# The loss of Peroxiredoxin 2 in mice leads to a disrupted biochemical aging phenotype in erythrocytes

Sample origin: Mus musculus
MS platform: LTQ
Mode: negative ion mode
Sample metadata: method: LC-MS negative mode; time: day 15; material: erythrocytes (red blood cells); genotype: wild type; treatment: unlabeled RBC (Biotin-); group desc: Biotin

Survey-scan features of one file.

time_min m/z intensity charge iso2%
0.55 364.8 1.9e4 1 7
0.56 265.0 6.7e5 1 2
0.56 132.1 1.7e5 - -
0.56 530.8 8.1e4 1 6
0.56 339.0 1.8e4 1 7
0.57 185.0 9.5e4 1 -
0.57 450.8 2.2e4 - -
0.57 191.1 1.7e4 1 -
0.58 167.1 1.5e4 1 -
0.59 362.8 6.0e4 - -
0.59 283.0 2.0e4 - -
0.59 289.1 1.4e4 - -
0.60 460.5 2.4e4 - -
0.60 380.7 1.5e4 - -
0.61 488.5 1.4e5 1 -
0.61 171.1 6.4e4 1 -
0.61 366.7 3.3e4 1 -
0.61 269.0 2.8e4 1 8
0.61 562.5 1.6e4 - -
0.61 195.0 4.2e5 - -
0.61 292.9 2.3e5 - -
0.61 390.6 2.0e5 - -
0.61 143.0 7.7e4 - -
0.61 586.4 6.0e4 - -
0.61 130.1 2.6e4 - -
0.61 122.4 2.1e4 - -
0.62 506.0 3.5e4 1 4
0.62 603.6 2.3e4 - -
0.62 487.9 2.0e4 - -
0.62 252.5 1.5e4 - -
0.64 146.1 3.7e4 - -
0.64 708.9 3.3e4 - -
0.64 565.1 1.9e4 - -
0.64 230.0 1.8e4 - -
0.64 133.0 2.5e5 1 -
0.64 135.0 9.0e4 - -
0.64 611.1 7.8e4 - -
0.64 132.2 5.6e4 - -
0.64 708.7 3.1e4 - -
0.64 207.0 2.6e4 - -
0.64 159.1 2.1e4 - -
0.64 305.8 1.6e4 - -
0.64 230.9 1.5e4 - -
0.65 515.1 2.6e4 - -
0.65 193.2 2.1e4 - -
0.65 327.5 2.0e4 - -
0.65 168.0 1.9e4 - -
0.66 195.9 1.0e5 1 -
0.66 462.2 7.2e4 - -
0.66 193.8 6.2e4 - -
0.66 460.3 4.4e4 1 -
0.66 516.8 4.0e4 - -
0.66 197.9 3.8e4 - -
0.66 513.3 3.8e4 1 -
0.66 464.5 3.8e4 - -
0.66 141.0 3.3e4 - -
0.66 182.0 2.9e4 - -
0.66 303.0 2.6e4 - -
0.66 517.5 2.4e4 - -
0.66 463.6 2.3e4 - -
0.66 409.3 1.6e4 - -
0.66 99.2 2.0e5 1 -
0.66 201.0 2.5e4 - -
0.66 198.9 1.7e4 - -
0.66 330.0 1.6e4 - -
0.66 140.3 1.5e4 - -
0.67 214.9 5.7e4 - -
0.67 212.9 5.0e4 - -
0.67 394.6 4.1e4 - -
0.67 230.9 3.4e4 - -
0.67 398.5 3.1e4 - -
0.67 154.9 2.7e4 - -
0.67 410.6 2.3e4 - -
0.67 216.9 2.2e4 - -
0.67 109.0 2.2e4 - -
0.67 111.1 1.9e4 - -
0.67 254.7 1.3e4 - -
0.68 119.1 1.4e5 - -
0.68 202.9 4.9e4 1 -
0.68 252.6 4.7e4 - -
0.68 218.9 4.6e4 - -
0.68 125.1 4.5e4 - -
0.68 412.6 3.8e4 - -
0.68 137.0 3.5e4 - -
0.68 528.1 3.0e4 - -
0.68 482.6 3.0e4 - -
0.68 490.4 2.7e4 1 -
0.68 234.8 2.6e4 - -
0.68 506.2 2.5e4 - -
0.68 433.7 2.4e4 - -
0.68 224.9 2.2e4 - -
0.68 449.9 2.2e4 - -
0.68 408.6 2.1e4 - -
0.68 609.8 2.1e4 - -
0.68 613.2 2.0e4 - -
0.68 205.0 2.0e4 - -
0.68 127.1 2.0e4 - -
0.68 487.5 1.9e4 - -
0.68 220.8 1.9e4 - -
0.68 519.8 1.9e4 - -
0.68 396.0 1.7e4 - -
0.68 316.2 1.7e4 - -
0.68 602.4 1.7e4 - -
0.68 320.8 1.6e4 - -
0.68 438.7 1.6e4 - -
0.68 276.7 1.6e4 - -
0.68 478.6 1.5e4 - -
0.68 179.0 1.5e4 - -
0.68 590.5 1.4e4 - -
0.68 242.9 1.4e4 - -
0.68 603.5 1.4e4 - -
0.68 244.8 2.4e5 - -
0.68 228.8 1.9e5 - -
0.68 305.2 1.7e5 1 -
0.68 328.6 9.6e4 - -
0.68 350.7 8.5e4 1 -
0.68 260.8 7.5e4 - -
0.68 450.2 7.4e4 - -
0.68 472.4 5.8e4 1 -
0.68 250.8 5.3e4 - -
0.68 434.5 4.8e4 1 29
0.68 456.6 4.5e4 1 -
0.68 450.6 4.5e4 1 -
0.68 129.1 4.3e4 1 -
0.68 334.6 4.3e4 - -
0.68 633.1 4.0e4 - -
0.68 382.6 3.9e4 - -
0.68 312.6 3.8e4 - -
0.68 404.7 3.5e4 1 -
0.68 466.5 3.5e4 1 -
0.68 388.7 3.3e4 - -
0.68 533.7 3.3e4 1 -
0.68 432.9 3.2e4 - -
0.68 452.7 3.0e4 - -
0.68 440.5 3.0e4 - -
0.68 518.4 2.9e4 - -
0.68 494.6 2.9e4 - -
0.68 428.5 2.9e4 - -
0.68 612.3 2.8e4 - -
0.68 488.5 2.8e4 1 -
0.68 484.5 2.8e4 - -
0.68 228.2 2.7e4 - -
0.68 656.3 2.7e4 1 -
0.68 471.5 2.7e4 - -
0.68 360.7 2.6e4 - -
0.68 524.3 2.6e4 1 -
0.68 444.7 2.6e4 - -
0.68 346.7 2.5e4 - -
0.68 586.4 2.5e4 - -
0.68 512.6 2.5e4 - -
0.68 493.7 2.5e4 - -
0.68 600.5 2.4e4 - -
0.68 487.9 2.4e4 - -
0.68 465.5 2.3e4 - -
0.68 468.6 2.3e4 - -
0.68 419.8 2.2e4 - -
0.68 500.6 2.2e4 - -
0.68 400.7 2.1e4 - -
0.68 430.6 2.1e4 - -
0.68 458.7 2.1e4 - -
0.68 581.9 2.0e4 1 -
0.68 710.1 2.0e4 - -
0.68 446.5 2.0e4 - -
0.68 507.5 2.0e4 - -
0.68 520.5 1.9e4 - -
0.68 527.4 1.9e4 - -
0.68 501.6 1.9e4 - -
0.68 479.0 1.9e4 - -
0.68 552.3 1.9e4 - -
0.68 356.7 1.9e4 - -
0.68 288.8 1.9e4 - -
0.68 654.6 1.9e4 - -
0.68 431.9 1.8e4 - -
0.68 693.2 1.8e4 - -
0.68 557.7 1.8e4 - -
0.68 614.2 1.8e4 - -
0.68 543.6 1.7e4 - -
0.68 437.8 1.7e4 - -
0.68 476.8 1.7e4 - -
0.68 423.7 1.6e4 - -
0.68 562.6 1.6e4 - -
0.68 621.3 1.6e4 - -
0.68 672.0 1.6e4 - -
0.68 648.8 1.6e4 - -
0.68 443.6 1.6e4 - -
0.68 622.5 1.6e4 - -
0.68 240.9 1.5e4 - -
0.68 615.5 1.5e4 - -
0.68 401.8 1.5e4 - -
0.68 568.7 1.5e4 - -
0.68 516.1 1.5e4 - -
0.68 485.5 1.4e4 - -
0.68 702.2 1.4e4 - -
0.68 626.4 1.4e4 - -
0.68 642.5 1.4e4 - -
0.68 272.9 1.4e4 - -
0.68 447.6 1.4e4 - -
0.68 704.5 1.4e4 - -
0.68 629.7 1.4e4 - -
0.68 868.0 1.4e4 - -
